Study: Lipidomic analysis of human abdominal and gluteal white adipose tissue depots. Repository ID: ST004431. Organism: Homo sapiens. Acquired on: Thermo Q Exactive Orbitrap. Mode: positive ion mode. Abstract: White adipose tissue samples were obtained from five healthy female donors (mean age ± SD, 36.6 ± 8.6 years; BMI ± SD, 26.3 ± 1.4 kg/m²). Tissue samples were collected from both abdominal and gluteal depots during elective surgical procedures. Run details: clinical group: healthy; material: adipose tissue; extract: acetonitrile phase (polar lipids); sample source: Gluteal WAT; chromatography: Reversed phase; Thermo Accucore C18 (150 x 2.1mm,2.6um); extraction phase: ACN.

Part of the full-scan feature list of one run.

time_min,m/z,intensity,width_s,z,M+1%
4.63,345.2644,6.2e4,16,-,-
4.68,364.3429,4.4e5,11,-,-
4.68,491.3757,3.3e5,43,2,51
4.68,363.2935,3.1e5,118,1,23
4.68,347.3163,2.6e5,11,-,-
4.68,412.4160,1.8e5,16,-,-
4.68,393.2908,1.4e5,21,-,-
4.68,385.2355,8.4e4,91,-,-
4.68,453.8622,6.7e4,89,-,-
4.68,283.2272,5.6e4,13,-,-
4.72,469.3633,2.0e5,56,2,62
4.72,259.1698,1.9e5,19,-,-
4.72,920.6902,1.1e5,38,-,-
4.72,461.8302,7.4e4,73,-,-
4.72,476.3600,7.2e4,81,-,-
4.72,326.2333,6.1e4,86,-,-
4.72,302.2333,5.3e4,24,-,-
4.72,486.3806,5.1e4,19,-,-
4.76,374.0640,7.3e4,48,-,-
4.81,303.2902,2.3e5,19,-,-
4.81,325.2721,1.2e5,21,-,-
4.81,414.1837,1.2e5,368,-,-
4.81,320.3166,8.3e4,16,-,-
4.81,307.1908,6.0e4,83,-,-
4.85,447.3490,1.4e5,48,-,-
4.85,554.4636,1.3e5,16,-,-
4.85,876.6637,1.0e5,46,-,-
4.85,592.4206,8.6e4,24,-,-
4.85,427.5999,7.5e4,16,-,-
4.90,449.3042,6.0e5,11,-,-
4.90,409.3115,2.6e5,11,-,-
4.90,832.6378,1.9e5,24,-,-
4.90,389.5891,7.3e4,42,-,-
4.90,848.7716,6.7e4,67,-,-
4.90,306.2432,5.7e4,97,-,-
4.90,328.2573,5.3e4,29,-,-
4.94,495.4898,2.2e5,11,-,-
4.94,548.3948,2.0e5,24,3,67
4.94,510.4378,1.7e5,13,-,-
4.94,563.0705,1.1e5,75,3,92
4.94,577.7461,8.2e4,40,3,95
4.94,342.3009,8.2e4,115,-,-
4.94,561.3648,6.8e4,35,-,-
4.94,835.5878,6.6e4,29,-,-
4.99,788.6109,1.9e5,16,-,-
4.99,533.7197,1.6e5,67,3,95
4.99,363.2530,1.2e5,72,-,-
4.99,399.3588,1.0e5,11,-,-
4.99,356.2792,1.0e5,42,-,-
4.99,882.5538,9.1e4,13,-,-
5.03,802.5232,4.5e5,11,-,-
5.03,807.4786,4.4e5,11,-,-
5.03,769.5486,2.4e5,56,2,99
5.03,792.0634,1.5e5,64,2,50
5.03,813.5755,1.1e5,51,2,96
5.07,340.3945,5.7e5,40,1,27
5.07,504.3695,4.1e5,13,-,-
5.07,744.5848,1.9e5,24,1,61
5.07,519.0442,1.5e5,59,3,144
5.07,466.4116,1.2e5,21,-,-
5.12,747.5355,4.1e5,53,2,85
5.12,700.5584,2.8e5,13,-,-
5.12,408.3097,1.7e5,69,-,-
5.12,431.3847,1.4e5,50,-,-
5.12,504.7031,1.2e5,53,-,-
5.12,461.8306,7.2e4,34,-,-
5.16,458.4214,3.4e5,24,1,35
5.16,379.2358,2.8e5,24,-,-
5.16,447.2234,1.3e5,24,-,-
5.16,422.3852,9.6e4,80,-,-
5.16,432.2409,7.9e4,69,-,-
5.21,444.4422,2.5e5,24,-,-
5.21,656.5313,2.5e5,13,-,-
5.21,477.0976,6.0e4,19,-,-
5.21,507.1395,5.4e4,29,-,-
5.25,317.3055,1.3e5,32,-,-
5.25,758.5714,1.1e5,21,-,-
5.25,510.3934,9.3e4,13,-,-
5.25,515.2110,7.8e4,16,-,-
5.25,443.8330,5.7e4,21,-,-
5.25,521.3830,5.6e4,11,-,-
5.29,678.4724,9.3e4,11,-,-
5.29,784.5848,9.1e4,29,-,-
5.29,340.3583,6.9e4,107,-,-
5.29,322.1864,6.5e4,123,-,-
5.34,612.5056,3.4e5,13,-,-
5.34,546.4014,1.6e5,21,-,-
5.34,338.3425,6.8e4,19,-,-
5.34,480.3694,6.1e4,29,-,-
5.34,257.1375,6.0e4,120,-,-
5.34,341.2695,5.8e4,34,-,-
5.38,504.3893,2.5e5,72,-,-
5.38,307.8574,8.3e4,341,-,-
5.38,307.1903,6.1e4,16,-,-
5.43,483.3450,4.1e5,11,-,-
5.43,568.4792,3.4e5,11,-,-
5.43,584.4535,2.1e5,11,-,-
5.47,568.4277,3.2e5,11,-,-
5.47,566.4103,3.1e5,27,-,-
5.47,481.8745,1.9e5,42,2,70
5.47,1168.8535,8.3e4,27,-,-
5.52,524.4535,3.6e5,13,-,-
5.52,567.4203,3.5e5,8,-,-
5.52,389.2549,1.1e5,293,-,-
5.52,302.1452,9.2e4,120,-,-
5.52,268.1994,6.2e4,21,-,-
5.52,395.2892,6.0e4,27,-,-
5.56,450.3589,2.1e5,103,-,-
5.56,1124.8268,1.1e5,61,-,-
5.56,601.5242,7.0e4,24,-,-
5.60,422.3274,5.5e5,66,-,-
5.60,803.5453,4.8e5,37,1,54
5.60,454.2936,3.7e5,77,1,29
5.60,503.8881,2.4e5,45,-,-
5.60,1080.8009,1.4e5,61,1,61
5.60,375.3475,1.0e5,45,-,-
5.60,473.3248,8.7e4,27,-,-
5.60,773.4846,8.4e4,80,-,-
5.65,458.4218,3.0e5,11,-,-
5.65,480.4273,2.9e5,13,-,-
5.65,1036.7744,1.7e5,56,1,62
5.65,544.4235,8.0e4,205,-,-
5.65,497.4250,6.5e4,40,-,-
5.69,774.4917,5.5e5,32,1,50
5.69,840.6576,4.4e5,11,-,-
5.69,371.1635,4.3e5,13,-,-
5.69,266.1733,4.0e5,13,-,-
5.69,790.5601,3.9e5,13,1,60
5.69,379.2359,3.1e5,8,-,-
5.69,788.5447,3.1e5,21,-,-
5.69,343.1322,3.0e5,13,-,-
5.69,425.1353,2.4e5,13,-,-
5.69,306.8524,2.0e5,306,-,-
5.69,385.1791,1.8e5,21,-,-
5.69,439.1514,1.6e5,21,-,-
5.69,310.3110,1.4e5,29,-,-
5.69,261.1491,1.4e5,32,-,-
5.69,426.8425,1.3e5,181,-,-
5.69,365.2783,1.2e5,11,-,-
5.69,490.3757,1.0e5,181,-,-
5.69,493.1232,9.9e4,237,-,-
5.69,817.5782,9.6e4,50,-,-
5.69,507.1392,8.7e4,165,-,-
5.69,257.1001,8.0e4,19,-,-
5.69,260.1579,7.5e4,40,-,-
5.69,326.2331,6.8e4,231,-,-
5.74,845.6133,3.0e5,11,-,-
5.74,300.8960,2.9e5,349,-,-
5.74,992.7472,2.5e5,45,1,49
5.74,688.4998,1.6e5,13,-,-
5.74,659.2886,1.2e5,19,-,-
5.74,814.5599,9.9e4,26,-,-
5.74,405.3009,9.2e4,40,-,-
5.74,294.2411,8.8e4,11,-,-
5.74,259.1331,8.3e4,290,-,-
5.74,375.8449,7.1e4,186,-,-
5.74,804.5044,7.0e4,13,-,-
5.74,301.2936,7.0e4,19,-,-
5.78,402.3585,3.9e5,13,-,-
5.78,259.1910,3.8e5,13,-,-
5.78,767.3893,2.7e5,69,1,41
5.78,948.7210,2.6e5,53,1,59
5.78,783.5761,2.5e5,21,-,-
5.78,436.4005,2.5e5,16,-,-
5.78,641.3975,8.6e4,234,-,-
5.78,558.4375,7.4e4,127,-,-
5.82,427.2659,9.2e4,212,3,79
5.82,478.8451,7.8e4,16,-,-
5.82,506.3692,6.9e4,29,-,-
5.82,265.2168,6.0e4,45,-,-
5.87,461.3645,4.6e5,53,2,45
5.87,904.6951,3.4e5,50,1,61
5.87,412.3065,2.5e5,19,2,45
5.87,521.3793,2.5e5,11,-,-
5.87,823.6048,2.5e5,13,-,-
5.87,474.3802,1.8e5,189,-,-
5.87,519.3601,1.2e5,45,-,-
5.87,490.3464,7.7e4,34,-,-
5.87,860.5986,7.4e4,106,-,-
5.91,674.4132,6.2e4,24,-,-
5.96,860.6687,4.5e5,42,1,43
5.96,829.6180,2.6e5,21,1,53
5.96,640.3943,2.2e5,331,2,90
5.96,298.3111,1.9e5,13,-,-
5.96,392.3743,1.6e5,13,-,-
6.00,824.6628,1.9e5,24,1,48
6.00,397.3197,1.8e5,11,-,-
6.00,419.3324,1.6e5,16,-,-
6.00,837.6589,7.9e4,13,-,-
6.00,427.2829,7.5e4,26,-,-
6.00,641.8391,7.3e4,151,-,-
6.00,561.3650,7.0e4,24,-,-
6.05,816.6422,4.3e5,48,1,55
6.05,481.2854,4.2e5,56,1,32
6.05,485.3614,3.8e5,16,-,-
6.05,334.8763,6.7e4,127,-,-
6.09,296.2310,6.2e4,27,-,-
6.13,772.6161,4.7e5,42,1,43
6.13,497.2594,1.2e5,48,-,-
6.13,553.8965,6.8e4,19,-,-
6.18,538.1463,2.7e5,21,1,44
6.22,728.5895,4.1e5,45,1,42
6.22,346.8807,6.5e4,122,-,-
6.22,437.4363,6.1e4,13,-,-
6.27,838.7494,4.9e4,40,-,-
6.31,376.3153,5.4e5,11,2,57
6.31,684.5634,4.0e5,45,1,41
6.31,707.5952,3.3e5,11,1,51
6.31,751.6214,2.4e5,19,-,-
6.31,454.4629,8.8e4,29,-,-
6.31,514.3765,5.2e4,24,-,-
6.35,457.2726,4.7e5,56,1,27
6.35,499.3055,9.1e4,77,-,-
6.35,293.1744,6.6e4,114,-,-
6.35,558.4028,5.7e4,21,-,-
6.35,267.2325,5.6e4,24,-,-
6.40,747.3635,1.0e5,37,-,-
6.40,420.2980,7.3e4,16,-,-
6.40,461.8303,6.6e4,43,-,-
6.44,801.5537,3.8e5,11,-,-
6.44,822.4837,3.8e5,11,-,-
6.44,731.3895,2.5e5,50,1,35
6.44,749.4004,1.9e5,27,1,59
6.44,753.4221,8.1e4,16,-,-
6.44,546.4379,6.5e4,37,-,-
6.44,765.3739,5.8e4,11,-,-
6.49,696.4356,4.8e5,16,1,38
6.49,741.4942,4.4e5,19,-,-
6.49,716.4025,4.1e5,19,1,64
6.49,744.4450,3.9e5,37,1,42
6.49,640.5369,3.6e5,40,1,40
6.49,711.4469,3.0e5,13,-,-
6.49,409.3112,2.5e5,16,-,-
6.49,694.4199,1.6e5,16,-,-
6.49,324.3268,1.3e5,61,-,-
6.49,772.4772,1.1e5,29,1,49
6.49,739.4788,9.8e4,16,-,-
6.49,341.2694,5.7e4,125,-,-
6.53,639.3656,5.0e5,11,-,-
6.53,695.4276,3.1e5,11,-,-
6.53,319.2270,1.7e5,11,-,-
6.53,386.4002,1.2e5,37,-,-
6.58,520.3564,5.2e5,8,-,-
6.58,774.5664,4.8e5,35,1,52
6.58,596.5110,3.9e5,40,1,33
6.58,800.5817,2.2e5,50,-,-
6.58,325.2378,6.0e4,56,-,-
6.58,476.3091,5.8e4,27,-,-
6.62,773.5509,2.2e5,43,-,-
6.62,796.5495,9.9e4,19,-,-
6.62,651.8678,7.4e4,208,-,-
6.67,427.5999,7.1e4,40,-,-
6.67,301.9010,5.9e4,24,-,-
6.67,373.9006,5.5e4,43,-,-
6.67,306.2433,5.3e4,37,-,-
6.71,552.4849,3.9e5,40,1,31
6.71,490.4024,3.1e5,35,1,27
6.71,495.8909,1.1e5,37,2,51
6.71,818.5923,8.2e4,24,-,-
6.75,447.3843,1.8e5,11,-,-
6.75,479.3939,1.2e5,66,-,-
6.75,556.4223,6.2e4,40,-,-
6.75,295.2130,4.4e4,13,-,-
6.80,509.3254,6.0e5,37,1,29
6.80,471.2884,1.5e5,37,-,-
6.80,584.3811,5.6e4,48,-,-
6.84,443.8332,5.9e4,106,-,-
6.84,439.8728,5.4e4,45,-,-
6.89,478.3904,3.9e5,61,-,-
6.89,508.4586,3.3e5,43,1,38
6.89,798.5659,1.6e5,61,1,57
6.89,624.8486,1.0e5,250,-,-
6.89,801.5858,1.0e5,56,-,-
6.89,503.4146,6.9e4,48,-,-
6.89,399.3480,6.3e4,43,-,-
6.89,725.5221,5.5e4,21,-,-
6.89,345.2645,5.4e4,19,-,-
6.89,272.2226,5.3e4,93,-,-
6.93,360.3244,5.9e5,11,-,-
6.93,518.4064,1.5e5,101,-,-
6.93,517.9038,1.2e5,48,-,-
6.97,369.8885,1.1e5,293,-,-
6.97,546.8328,6.4e4,128,-,-
6.97,292.8641,5.5e4,37,-,-
7.02,758.5708,1.4e5,32,1,50
7.02,485.3615,1.2e5,11,-,-
7.02,415.3696,1.2e5,13,-,-
7.02,463.3795,7.3e4,11,-,-
7.02,521.8505,7.2e4,114,-,-
7.02,464.8958,6.7e4,135,-,-
7.02,446.8890,6.5e4,184,-,-
7.02,427.8475,6.1e4,90,-,-
7.02,426.3952,5.5e4,11,-,-
7.06,430.9148,5.7e5,258,-,-
7.06,327.2536,5.2e5,69,1,21
7.06,647.5136,4.0e5,13,1,41
7.06,464.4322,2.8e5,45,1,32
7.06,326.3425,2.4e5,56,1,27
7.06,502.4115,2.3e5,61,-,-
7.06,515.8930,1.7e5,247,-,-
7.06,358.8547,1.3e5,344,-,-
7.06,505.8647,1.1e5,245,-,-
7.06,756.5555,1.1e5,40,-,-
7.06,311.9297,1.0e5,306,-,-
7.06,422.8825,1.0e5,271,-,-
7.06,300.2175,9.9e4,374,-,-
7.06,802.5942,9.7e4,29,-,-
7.06,659.2885,9.4e4,40,-,-
7.06,964.7831,9.3e4,19,-,-
7.06,494.8306,8.8e4,285,-,-
7.06,365.2783,8.7e4,37,-,-
7.06,824.5824,6.5e4,24,-,-
7.06,966.7981,6.4e4,13,-,-
7.06,260.1579,6.0e4,93,-,-
7.06,284.9108,4.6e4,13,-,-
7.11,612.1650,5.1e5,16,1,58
7.11,362.9270,4.7e5,277,-,-
7.11,420.8858,3.1e5,258,-,-
7.11,352.8982,2.3e5,255,-,-
7.11,379.9174,2.0e5,271,-,-
7.11,437.8761,1.7e5,271,-,-
7.11,971.7529,1.2e5,27,1,69
7.11,504.8605,1.2e5,245,-,-
7.11,782.5711,1.1e5,42,-,-
7.11,410.8571,1.0e5,258,-,-
7.11,272.9450,9.6e4,317,-,-
7.11,969.7387,8.4e4,16,-,-
7.11,683.3682,7.8e4,53,-,-
7.11,490.8707,7.3e4,141,-,-
7.11,294.2412,7.0e4,56,-,-
7.11,378.9012,5.9e4,101,-,-
7.11,370.1291,5.7e4,64,-,-
7.11,363.2530,5.5e4,24,-,-
7.11,369.2642,5.3e4,64,-,-
7.11,514.4103,5.0e4,32,-,-
7.11,270.3161,5.0e4,24,-,-
7.15,371.1020,2.3e5,24,-,-
7.15,368.8834,2.2e5,333,-,-
7.15,436.8716,1.9e5,306,-,-
7.15,355.0704,1.7e5,13,-,-
7.15,294.9395,1.6e5,317,-,-
7.15,290.8671,1.5e5,344,-,-
7.15,445.1213,9.4e4,16,-,-
7.15,400.4158,9.1e4,37,-,-
7.15,786.6013,8.2e4,32,-,-
7.15,735.3991,7.6e4,27,-,-
7.15,580.2296,7.2e4,19,-,-
7.15,271.1906,5.8e4,85,-,-
7.15,495.8349,5.5e4,32,-,-
7.20,447.9050,2.5e5,269,-,-
7.20,556.8612,1.6e5,264,-,-
7.20,317.8861,1.2e5,344,-,-
7.20,573.8511,1.0e5,255,-,-
7.20,572.8478,9.1e4,213,-,-
7.20,429.2614,6.4e4,64,-,-
7.20,376.2705,6.1e4,112,-,-
7.20,302.2332,5.4e4,128,-,-
7.24,253.1803,5.6e5,11,-,-
7.24,488.8736,2.1e5,269,-,-
7.24,514.8773,6.2e4,45,-,-
7.24,505.3527,6.0e4,53,-,-
7.24,514.3768,5.8e4,88,-,-
7.24,301.9009,5.7e4,58,-,-
7.24,344.2437,5.6e4,29,-,-
7.28,420.4057,2.5e5,40,1,30
7.28,453.8622,9.8e4,242,-,-
7.28,385.8737,9.7e4,339,-,-
7.28,403.3790,8.8e4,40,-,-
7.28,546.4017,5.1e4,29,-,-
7.28,342.2643,4.8e4,19,-,-
7.33,270.9782,1.1e5,298,-,-
7.33,784.5862,8.3e4,64,-,-
7.33,285.2987,4.4e4,21,-,-
7.37,776.5803,1.6e5,13,-,-
7.37,280.2357,6.6e4,199,-,-
7.37,385.2750,5.4e4,21,-,-
7.37,356.2896,5.3e4,32,-,-
7.37,356.3894,4.6e4,53,-,-
7.42,562.8188,7.3e4,128,-,-
7.42,374.0637,6.7e4,136,-,-
7.42,505.8925,6.7e4,21,-,-
7.42,385.1547,5.5e4,64,-,-
7.46,583.3787,2.4e5,421,-,-
7.46,900.5616,1.1e5,11,-,-
7.46,359.2055,8.2e4,368,-,-
7.46,859.6078,6.5e4,11,-,-
7.46,640.8356,6.3e4,80,-,-
7.46,461.8303,6.1e4,50,-,-
7.46,256.9626,5.2e4,88,-,-
7.46,363.3111,4.3e4,24,-,-
7.51,426.3224,1.5e5,21,2,45
7.51,851.6378,9.7e4,13,-,-
7.51,376.3793,9.5e4,40,-,-
7.51,359.3528,9.0e4,37,-,-
7.51,692.8362,7.3e4,205,-,-
7.51,638.5734,5.4e4,43,-,-
7.51,628.4986,5.0e4,69,-,-
7.51,301.2936,4.9e4,16,-,-
7.51,490.3760,4.8e4,21,-,-
7.55,435.3271,1.7e5,11,-,-
